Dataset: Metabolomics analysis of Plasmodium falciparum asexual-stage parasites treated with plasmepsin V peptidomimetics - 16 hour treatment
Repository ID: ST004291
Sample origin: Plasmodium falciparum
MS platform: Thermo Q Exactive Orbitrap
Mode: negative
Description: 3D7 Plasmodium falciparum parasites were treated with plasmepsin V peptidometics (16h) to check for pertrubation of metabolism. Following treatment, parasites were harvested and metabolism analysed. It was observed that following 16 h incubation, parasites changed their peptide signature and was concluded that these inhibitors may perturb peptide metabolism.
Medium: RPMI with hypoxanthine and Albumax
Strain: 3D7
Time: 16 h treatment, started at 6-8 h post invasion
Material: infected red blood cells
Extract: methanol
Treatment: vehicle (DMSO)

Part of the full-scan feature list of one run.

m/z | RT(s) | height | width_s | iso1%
460.328 | 264 | 6.1e5 | 16 | -
640.309 | 264 | 4.4e5 | 15 | 35
580.326 | 264 | 3.8e5 | 16 | 29
143.108 | 266 | 3.5e6 | 19 | -
155.108 | 266 | 5.5e5 | 18 | -
556.326 | 267 | 3.5e6 | 16 | 31
452.281 | 267 | 4.4e5 | 15 | -
335.101 | 268 | 4.8e5 | 9 | 20
313.120 | 269 | 4.5e6 | 9 | 19
129.092 | 269 | 1.6e6 | 6 | 8
268.083 | 269 | 6.6e5 | 6 | 11
331.130 | 269 | 5.7e5 | 8 | 25
255.114 | 270 | 1.0e6 | 8 | 17
267.114 | 272 | 4.6e5 | 58 | -
187.134 | 274 | 4.4e5 | 8 | -
713.476 | 275 | 1.3e6 | 17 | 39
171.103 | 275 | 4.2e5 | 11 | -
178.051 | 276 | 5.2e6 | 6 | 9
134.061 | 276 | 1.2e6 | 5 | 6
237.124 | 276 | 8.1e5 | 8 | -
761.482 | 276 | 3.1e5 | 6 | -
677.499 | 277 | 3.1e6 | 7 | 41
739.500 | 277 | 2.8e6 | 7 | 50
254.103 | 277 | 1.5e6 | 5 | -
240.088 | 277 | 1.2e6 | 4 | 12
407.280 | 277 | 4.4e5 | 5 | -
289.123 | 277 | 3.2e5 | 5 | -
196.062 | 277 | 3.1e5 | 6 | -
451.329 | 278 | 3.0e7 | 4 | 29
513.329 | 278 | 1.8e7 | 4 | 37
487.306 | 278 | 6.3e6 | 5 | 29
115.076 | 278 | 3.4e6 | 5 | 7
238.072 | 278 | 2.8e6 | 4 | 8
233.103 | 278 | 1.1e6 | 4 | -
473.311 | 278 | 9.8e5 | 5 | 33
317.114 | 278 | 7.0e5 | 4 | -
187.098 | 278 | 4.8e5 | 5 | -
535.311 | 278 | 4.5e5 | 4 | 36
136.040 | 278 | 3.8e5 | 7 | -
112.986 | 278 | 3.8e5 | 7 | -
495.293 | 278 | 3.4e5 | 6 | -
157.087 | 278 | 3.3e5 | 5 | -
225.161 | 279 | 1.2e7 | 11 | 13
371.219 | 279 | 1.2e6 | 4 | -
391.151 | 279 | 1.1e6 | 4 | -
210.077 | 279 | 6.4e5 | 4 | -
185.106 | 279 | 5.7e5 | 4 | -
180.067 | 279 | 5.6e5 | 4 | -
152.072 | 279 | 4.5e5 | 9 | -
306.077 | 279 | 4.4e5 | 4 | -
256.082 | 279 | 3.4e5 | 5 | -
101.061 | 279 | 3.4e5 | 6 | -
164.035 | 284 | 3.3e5 | 56 | -
165.019 | 285 | 4.8e5 | 33 | -
400.868 | 286 | 1.2e7 | 176 | -
246.942 | 287 | 5.6e5 | 133 | -
96.988 | 287 | 5.2e5 | 124 | -
356.904 | 290 | 1.1e6 | 124 | 4
462.868 | 290 | 4.7e5 | 111 | -
188.939 | 291 | 3.3e7 | 184 | 3
122.968 | 291 | 1.9e7 | 130 | -
378.886 | 291 | 1.6e6 | 134 | -
228.956 | 292 | 5.1e5 | 107 | -
335.900 | 293 | 5.4e5 | 131 | -
228.932 | 294 | 2.9e7 | 138 | 3
268.924 | 294 | 2.7e6 | 84 | -
162.960 | 295 | 7.4e6 | 64 | 1
314.900 | 295 | 4.2e5 | 175 | -
145.984 | 296 | 7.8e5 | 118 | -
190.944 | 298 | 5.1e5 | 128 | -
294.904 | 299 | 1.6e7 | 139 | 4
312.914 | 299 | 5.7e6 | 140 | -
506.832 | 299 | 2.6e6 | 177 | -
334.896 | 300 | 1.3e7 | 139 | -
207.953 | 300 | 3.9e5 | 93 | -
336.899 | 300 | 3.8e5 | 139 | -
440.860 | 302 | 3.5e6 | 177 | -
401.871 | 302 | 6.6e5 | 167 | -
272.922 | 305 | 2.6e6 | 134 | -
440.887 | 305 | 8.7e5 | 105 | -
389.877 | 305 | 3.5e5 | 176 | -
230.936 | 312 | 4.6e5 | 132 | -
250.940 | 313 | 4.3e5 | 125 | -
100.986 | 314 | 1.2e7 | 136 | -
347.886 | 314 | 3.5e6 | 177 | -
484.850 | 314 | 1.4e6 | 177 | -
546.823 | 315 | 9.8e5 | 180 | -
185.971 | 318 | 3.1e5 | 115 | -
612.798 | 344 | 2.3e6 | 177 | -
348.388 | 356 | 3.8e5 | 171 | -
138.056 | 360 | 4.0e5 | 19 | -
115.001 | 362 | 6.0e5 | 105 | -
367.882 | 366 | 2.6e6 | 176 | -
176.976 | 368 | 3.7e5 | 35 | -
401.370 | 368 | 3.2e5 | 93 | -
876.692 | 381 | 4.2e5 | 136 | -
718.762 | 382 | 8.1e5 | 171 | 13
824.727 | 383 | 1.7e6 | 174 | -
1036.656 | 389 | 3.5e5 | 122 | -
908.709 | 392 | 3.1e5 | 117 | -
791.743 | 393 | 3.0e5 | 136 | -
877.705 | 394 | 3.3e5 | 128 | -
771.745 | 396 | 3.6e5 | 131 | -
665.779 | 416 | 5.9e5 | 146 | -
738.760 | 421 | 3.8e5 | 144 | -
930.692 | 424 | 8.3e5 | 163 | -
685.778 | 424 | 4.9e5 | 137 | -
632.795 | 424 | 3.7e5 | 116 | 16
1014.674 | 424 | 3.3e5 | 167 | -
559.815 | 431 | 6.0e5 | 157 | -
579.812 | 432 | 5.7e5 | 152 | -
177.092 | 433 | 3.6e5 | 146 | -
875.687 | 442 | 8.3e5 | 139 | -
116.934 | 446 | 3.3e5 | 31 | -
293.176 | 448 | 1.2e6 | 50 | 22
311.169 | 450 | 3.7e5 | 31 | -
325.184 | 450 | 3.1e5 | 42 | -
143.108 | 453 | 1.9e6 | 27 | 10
154.087 | 453 | 1.0e6 | 10 | 12
149.995 | 453 | 8.5e5 | 125 | -
109.004 | 453 | 6.7e5 | 137 | -
151.015 | 453 | 3.2e5 | 127 | -
193.051 | 455 | 2.8e6 | 5 | 11
248.080 | 455 | 1.1e6 | 6 | 26
91.022 | 455 | 8.9e5 | 6 | -
221.082 | 455 | 5.8e5 | 24 | -
114.936 | 455 | 5.7e5 | 28 | -
183.103 | 455 | 5.6e5 | 5 | -
241.073 | 455 | 4.5e5 | 5 | 17
313.120 | 456 | 3.4e6 | 5 | 24
237.125 | 456 | 2.6e6 | 8 | 16
115.076 | 456 | 2.1e6 | 5 | 8
556.326 | 456 | 1.5e6 | 6 | 23
391.285 | 456 | 1.2e6 | 5 | -
171.066 | 456 | 1.2e6 | 5 | -
584.358 | 456 | 9.5e5 | 8 | -
342.141 | 456 | 9.0e5 | 4 | 34
385.234 | 456 | 5.7e5 | 7 | -
392.289 | 456 | 5.4e5 | 4 | -
597.312 | 456 | 5.3e5 | 4 | -
110.025 | 456 | 5.1e5 | 3 | -
199.097 | 456 | 4.9e5 | 4 | -
240.088 | 456 | 4.3e5 | 4 | -
171.103 | 456 | 4.3e5 | 7 | -
478.294 | 456 | 4.0e5 | 4 | -
227.092 | 456 | 3.9e5 | 7 | -
136.999 | 456 | 3.9e5 | 75 | -
601.258 | 456 | 3.7e5 | 5 | -
254.103 | 456 | 3.7e5 | 5 | -
213.114 | 456 | 3.3e5 | 5 | -
112.986 | 456 | 3.2e5 | 15 | -
575.350 | 456 | 3.0e5 | 5 | -
225.161 | 456 | 1.4e8 | 4 | 13
451.329 | 456 | 1.1e8 | 5 | 27
513.329 | 456 | 7.0e7 | 5 | 32
353.049 | 456 | 3.7e7 | 4 | 20
677.499 | 456 | 3.5e7 | 4 | 47
739.499 | 456 | 3.5e7 | 4 | 43
473.311 | 456 | 8.2e6 | 5 | 27
667.423 | 456 | 5.3e6 | 3 | 81
761.483 | 456 | 5.3e6 | 4 | 38
527.345 | 456 | 4.0e6 | 5 | 28
535.311 | 456 | 3.7e6 | 5 | 34
101.061 | 456 | 3.5e6 | 4 | -
699.481 | 456 | 3.4e6 | 4 | 54
487.306 | 456 | 3.1e6 | 5 | 27
233.103 | 456 | 3.0e6 | 4 | -
495.293 | 456 | 2.2e6 | 5 | 25
210.077 | 456 | 1.9e6 | 4 | -
753.516 | 456 | 1.7e6 | 4 | 60
783.464 | 456 | 1.6e6 | 5 | 43
238.072 | 456 | 1.4e6 | 4 | -
557.294 | 456 | 1.4e6 | 5 | 41
666.417 | 456 | 1.3e6 | 4 | 68
579.276 | 456 | 1.1e6 | 5 | 35
157.051 | 456 | 1.1e6 | 4 | -
845.467 | 456 | 9.4e5 | 5 | 56
619.295 | 456 | 8.4e5 | 5 | -
180.067 | 456 | 8.3e5 | 5 | -
143.071 | 456 | 8.1e5 | 4 | -
721.461 | 456 | 7.9e5 | 4 | 36
317.114 | 456 | 7.8e5 | 3 | -
653.407 | 456 | 6.9e5 | 4 | 63
812.972 | 456 | 6.4e5 | 4 | 96
654.415 | 456 | 6.2e5 | 4 | -
517.273 | 456 | 5.9e5 | 5 | 22
159.103 | 456 | 5.7e5 | 4 | -
338.245 | 456 | 5.7e5 | 5 | -
255.114 | 456 | 5.6e5 | 5 | -
187.098 | 456 | 5.4e5 | 4 | -
227.129 | 456 | 5.0e5 | 5 | -
185.082 | 456 | 5.0e5 | 4 | -
965.668 | 456 | 4.9e5 | 3 | -
823.482 | 456 | 4.8e5 | 4 | -
159.066 | 456 | 4.5e5 | 4 | -
371.060 | 456 | 4.4e5 | 3 | -
157.087 | 456 | 4.2e5 | 5 | -
189.113 | 456 | 4.2e5 | 4 | -
287.161 | 456 | 4.0e5 | 4 | -
641.276 | 456 | 3.9e5 | 5 | -
203.093 | 456 | 3.9e5 | 5 | -
261.137 | 456 | 3.6e5 | 4 | -
131.071 | 456 | 3.5e5 | 4 | -
112.833 | 456 | 3.5e5 | 4 | -
121.030 | 457 | 1.3e7 | 4 | 8
172.134 | 457 | 8.8e6 | 4 | 10
152.072 | 457 | 2.9e6 | 4 | -
208.062 | 457 | 1.4e6 | 4 | -
375.031 | 457 | 1.3e6 | 5 | -
137.048 | 457 | 9.3e5 | 3 | -
577.329 | 457 | 7.8e5 | 3 | -
224.165 | 457 | 7.7e5 | 5 | -
129.056 | 457 | 7.6e5 | 4 | -
242.067 | 457 | 7.5e5 | 4 | -
415.024 | 457 | 7.0e5 | 4 | -
805.451 | 457 | 6.2e5 | 4 | -
612.369 | 457 | 6.2e5 | 4 | 65
134.047 | 457 | 5.4e5 | 4 | -
143.035 | 457 | 5.2e5 | 6 | -
316.130 | 457 | 4.6e5 | 4 | -
867.445 | 457 | 4.5e5 | 5 | -
306.077 | 457 | 4.1e5 | 4 | -
170.082 | 457 | 4.1e5 | 5 | -
136.040 | 457 | 4.0e5 | 5 | -
929.444 | 457 | 3.4e5 | 5 | -
147.066 | 457 | 3.3e5 | 4 | -
241.144 | 457 | 3.2e5 | 5 | -
138.056 | 458 | 2.3e7 | 5 | 7
204.028 | 458 | 8.0e5 | 5 | -
380.257 | 458 | 7.9e5 | 4 | -
184.062 | 458 | 3.3e5 | 4 | -
145.984 | 459 | 8.0e5 | 35 | -
462.868 | 465 | 3.4e5 | 83 | -
401.871 | 471 | 5.3e5 | 115 | -
168.067 | 472 | 8.3e5 | 10 | -
189.943 | 472 | 6.5e5 | 130 | -
194.049 | 473 | 4.4e5 | 16 | -
665.779 | 474 | 5.7e5 | 127 | -
233.060 | 474 | 5.2e5 | 19 | -
718.762 | 475 | 8.7e5 | 130 | -
930.692 | 475 | 7.8e5 | 138 | 17
632.795 | 475 | 3.8e5 | 128 | -
230.936 | 475 | 3.7e5 | 115 | -
272.922 | 476 | 2.0e6 | 122 | -
336.899 | 476 | 3.4e5 | 103 | -
367.882 | 478 | 2.4e6 | 129 | -
824.727 | 478 | 1.6e6 | 133 | -
484.850 | 478 | 1.2e6 | 118 | -
612.798 | 479 | 2.1e6 | 129 | 9
685.778 | 479 | 5.0e5 | 127 | -
738.759 | 479 | 3.9e5 | 126 | -
228.932 | 480 | 2.1e7 | 126 | -
294.904 | 480 | 1.2e7 | 121 | -
206.950 | 480 | 9.8e6 | 135 | -
334.896 | 480 | 9.3e6 | 120 | -
400.868 | 480 | 9.3e6 | 120 | -
312.914 | 480 | 4.2e6 | 121 | 5
440.860 | 480 | 2.7e6 | 116 | -
579.812 | 481 | 4.8e5 | 128 | -
100.986 | 483 | 1.0e7 | 57 | -
506.832 | 483 | 2.1e6 | 121 | -
378.886 | 483 | 1.3e6 | 112 | -
228.956 | 483 | 4.4e5 | 134 | -
184.968 | 484 | 7.3e6 | 152 | -
348.388 | 485 | 3.7e5 | 97 | -
246.942 | 486 | 5.0e5 | 101 | -
908.709 | 486 | 3.0e5 | 135 | -
389.877 | 487 | 3.5e5 | 106 | -
347.886 | 488 | 3.1e6 | 124 | -
314.900 | 490 | 3.6e5 | 93 | -
190.944 | 490 | 3.5e5 | 128 | -
122.968 | 493 | 1.5e7 | 144 | -
140.978 | 493 | 5.2e6 | 151 | -
96.988 | 493 | 4.5e5 | 133 | -
188.939 | 494 | 2.5e7 | 133 | -
142.066 | 494 | 5.0e5 | 14 | 17
186.056 | 495 | 1.4e6 | 14 | 13
245.130 | 496 | 3.7e5 | 12 | 12
162.960 | 499 | 5.8e6 | 114 | -
268.924 | 499 | 1.9e6 | 99 | 3
654.789 | 500 | 3.0e5 | 120 | -
178.051 | 502 | 3.1e5 | 17 | -
559.815 | 508 | 5.3e5 | 126 | -
771.745 | 508 | 4.1e5 | 123 | -
791.743 | 509 | 3.3e5 | 113 | -
218.103 | 510 | 6.7e5 | 17 | -
100.986 | 521 | 1.0e7 | 46 | -
1036.656 | 524 | 3.6e5 | 124 | -
1014.673 | 525 | 3.3e5 | 128 | -
844.728 | 525 | 3.1e5 | 79 | -
359.125 | 536 | 7.9e5 | 15 | 22
179.059 | 536 | 5.4e5 | 14 | 21
231.044 | 546 | 4.8e5 | 16 | 13
802.742 | 549 | 3.0e5 | 111 | -
100.986 | 562 | 9.2e6 | 17 | -
89.024 | 563 | 6.4e5 | 11 | -
89.024 | 572 | 9.8e5 | 9 | -
89.024 | 575 | 1.3e6 | 3 | -
535.289 | 577 | 5.8e5 | 17 | 38
89.024 | 582 | 2.0e6 | 11 | -
164.072 | 584 | 3.1e6 | 17 | 10
302.970 | 592 | 3.0e5 | 12 | -
157.013 | 593 | 1.0e6 | 14 | 8
262.977 | 593 | 3.0e5 | 12 | -
135.031 | 594 | 3.2e6 | 13 | 5
197.006 | 594 | 6.5e5 | 12 | -
632.174 | 606 | 4.6e5 | 128 | -
128.035 | 612 | 1.4e7 | 16 | 6
190.010 | 612 | 6.1e5 | 14 | 9
255.982 | 612 | 4.7e5 | 16 | -
150.017 | 614 | 1.0e6 | 15 | 7
130.087 | 619 | 6.8e6 | 16 | 7
487.306 | 619 | 3.6e5 | 48 | 32
660.950 | 624 | 3.8e5 | 27 | -
533.002 | 624 | 3.4e5 | 25 | -
471.002 | 626 | 7.2e5 | 26 | 16
427.039 | 626 | 3.3e5 | 19 | -
299.066 | 628 | 4.2e6 | 18 | 10
405.030 | 628 | 1.4e6 | 21 | 10
603.137 | 628 | 5.4e5 | 11 | -
237.111 | 628 | 4.4e5 | 10 | -
257.058 | 628 | 3.7e5 | 20 | -
365.038 | 629 | 2.9e6 | 20 | 13
554.985 | 629 | 5.2e5 | 21 | -
449.020 | 629 | 4.4e5 | 21 | -
237.091 | 630 | 9.5e7 | 16 | 9
259.073 | 630 | 1.5e7 | 17 | 9
689.430 | 630 | 5.7e6 | 16 | 38
343.056 | 630 | 2.0e6 | 19 | 13
497.172 | 630 | 2.0e6 | 11 | 24
475.190 | 631 | 1.8e6 | 11 | 24
915.599 | 631 | 1.3e6 | 13 | 63
303.063 | 631 | 9.3e5 | 18 | 12
277.084 | 631 | 6.7e5 | 16 | 8
299.092 | 632 | 2.4e6 | 15 | 11
519.154 | 632 | 9.2e5 | 12 | -
237.066 | 632 | 5.5e5 | 17 | -
625.120 | 632 | 4.1e5 | 13 | 23
237.059 | 632 | 3.0e5 | 14 | -
259.129 | 633 | 3.3e5 | 15 | -
576.966 | 635 | 5.4e5 | 27 | -
178.072 | 646 | 4.9e5 | 13 | -
170.080 | 647 | 4.6e5 | 15 | 7
130.087 | 648 | 7.7e6 | 15 | 7
214.070 | 649 | 3.9e5 | 16 | 8
514.325 | 651 | 3.5e6 | 26 | 28
146.966 | 653 | 3.8e5 | 14 | -
440.861 | 657 | 9.3e5 | 82 | 6
506.832 | 657 | 8.7e5 | 81 | -
546.823 | 657 | 3.7e5 | 84 | -
400.868 | 658 | 3.0e6 | 78 | 6
334.896 | 658 | 2.0e6 | 89 | 4
612.798 | 658 | 1.1e6 | 69 | -
824.727 | 658 | 8.9e5 | 58 | 10
930.692 | 658 | 4.3e5 | 56 | -
718.763 | 658 | 3.7e5 | 57 | 13
484.850 | 659 | 4.2e5 | 81 | -
367.882 | 660 | 1.0e6 | 66 | -
347.886 | 661 | 1.3e6 | 70 | 6
100.986 | 664 | 3.6e6 | 10 | -
148.044 | 670 | 2.7e6 | 14 | -
188.036 | 670 | 4.2e5 | 16 | -
232.026 | 671 | 3.8e5 | 16 | -
124.991 | 673 | 8.3e5 | 15 | -
203.083 | 676 | 1.4e6 | 17 | 17
225.065 | 677 | 3.2e5 | 17 | -
196.109 | 695 | 3.3e5 | 16 | 12
222.098 | 700 | 3.6e5 | 16 | 10
166.054 | 704 | 1.8e6 | 257 | 6
100.986 | 718 | 1.4e6 | 30 | -
149.046 | 720 | 1.9e6 | 19 | 6
87.009 | 720 | 3.3e5 | 9 | -
87.009 | 725 | 4.0e5 | 5 | -
116.072 | 726 | 1.8e6 | 17 | 6
177.041 | 730 | 5.9e6 | 29 | -
87.009 | 732 | 4.6e5 | 9 | 5
87.009 | 735 | 4.1e5 | 13 | -
178.044 | 736 | 4.1e5 | 29 | -
114.056 | 740 | 1.3e6 | 16 | 7
290.088 | 742 | 2.1e6 | 19 | -
236.078 | 744 | 6.6e5 | 14 | 9
287.052 | 749 | 1.9e6 | 16 | 12
342.077 | 750 | 7.1e5 | 14 | 16
100.986 | 756 | 8.0e5 | 8 | -
151.061 | 761 | 1.3e6 | 15 | 5
180.067 | 766 | 4.6e6 | 16 | 11
631.394 | 766 | 3.7e5 | 26 | 55
383.123 | 766 | 3.1e5 | 12 | 21
179.056 | 767 | 1.4e7 | 28 | 6
202.049 | 767 | 1.3e6 | 17 | 11
242.041 | 767 | 7.2e5 | 18 | 10
308.013 | 767 | 5.4e5 | 21 | 15
201.038 | 770 | 4.3e5 | 27 | -
135.030 | 775 | 1.1e6 | 16 | 6
211.001 | 777 | 1.1e6 | 15 | 6
177.041 | 780 | 2.4e6 | 27 | 7
156.943 | 786 | 3.2e5 | 75 | -
290.088 | 788 | 1.7e6 | 15 | 13
165.041 | 790 | 3.6e6 | 14 | 6
204.913 | 797 | 4.6e5 | 31 | 3
